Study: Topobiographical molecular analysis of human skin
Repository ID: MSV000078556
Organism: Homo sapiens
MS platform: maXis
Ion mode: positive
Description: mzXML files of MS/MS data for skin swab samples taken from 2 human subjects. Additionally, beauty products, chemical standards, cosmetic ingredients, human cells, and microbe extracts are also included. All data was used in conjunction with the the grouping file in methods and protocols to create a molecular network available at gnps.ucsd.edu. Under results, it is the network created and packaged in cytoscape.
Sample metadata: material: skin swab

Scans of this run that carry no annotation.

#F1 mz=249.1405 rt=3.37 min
115.9796, 53%; 117.1006, 51%; 173.0459, 57%; 179.0656, 51%; 189.1048, 59%; 191.0551, 86%; 209.0703, 100%; 231.1081, 53%; 247.0929, 63%; 247.1693, 82%

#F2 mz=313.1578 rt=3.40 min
105.0325, 23%; 115.0434, 6%; 149.0584, 71%; 150.0618, 10%; 191.1115, 6%; 214.1013, 6%; 248.0579, 7%; 292.1762, 6%; 305.1217, 6%; 313.1614, 100%

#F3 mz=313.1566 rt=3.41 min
105.0322, 22%; 141.1102, 7%; 143.0926, 7%; 149.0586, 100%; 150.0619, 9%; 177.0860, 10%; 202.1069, 7%; 255.0994, 7%; 293.1641, 7%; 313.1609, 86%

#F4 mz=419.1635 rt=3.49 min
117.0677, 19%; 145.0626, 19%; 167.0703, 17%; 205.0842, 100%; 217.0848, 47%; 235.0983, 30%; 265.1052, 33%; 330.1082, 19%; 351.1214, 18%; 383.1482, 30%

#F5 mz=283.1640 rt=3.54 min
107.0481, 100%; 108.0526, 20%; 125.0939, 12%; 133.0658, 9%; 147.0796, 13%; 161.0956, 11%; 163.1471, 9%; 189.1260, 19%; 265.2456, 8%; 283.1613, 20%

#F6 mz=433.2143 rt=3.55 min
107.0484, 40%; 131.0474, 32%; 173.0572, 24%; 187.1096, 19%; 203.0732, 18%; 307.1667, 100%; 308.1699, 26%; 361.1789, 29%; 379.2436, 19%; 433.2190, 26%

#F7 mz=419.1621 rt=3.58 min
145.0638, 35%; 167.0674, 18%; 173.0595, 20%; 190.0613, 17%; 205.0849, 100%; 217.0850, 43%; 235.0951, 30%; 265.1034, 26%; 330.1089, 22%; 401.1618, 28%

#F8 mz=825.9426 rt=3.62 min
253.1851, 88%; 368.1833, 88%; 416.1447, 100%; 416.2855, 88%; 510.2303, 88%; 637.2587, 92%; 672.7158, 88%; 725.5868, 88%; 794.3267, 88%; 816.1089, 92%

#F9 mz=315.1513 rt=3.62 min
105.0332, 34%; 107.0500, 11%; 133.0640, 26%; 149.0589, 100%; 150.0620, 17%; 175.0735, 8%; 201.0468, 8%; 206.1132, 8%; 297.1521, 10%; 313.1558, 11%

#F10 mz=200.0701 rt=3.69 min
91.0534, 52%; 92.0567, 17%; 109.1008, 10%; 155.0158, 100%; 155.1086, 9%; 156.0179, 16%; 173.1113, 8%; 181.0666, 7%; 188.1246, 7%; 200.0730, 36%

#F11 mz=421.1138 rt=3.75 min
203.1269, 11%; 222.0536, 100%; 223.0548, 10%; 223.1286, 11%; 224.0542, 8%; 231.1162, 11%; 240.0646, 30%; 245.1400, 10%; 401.2132, 8%; 419.2333, 11%

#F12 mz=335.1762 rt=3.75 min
109.1024, 41%; 147.1149, 31%; 149.0613, 72%; 150.0623, 100%; 157.0907, 31%; 189.1240, 34%; 200.0697, 30%; 277.1528, 33%; 299.1741, 28%; 333.1676, 43%
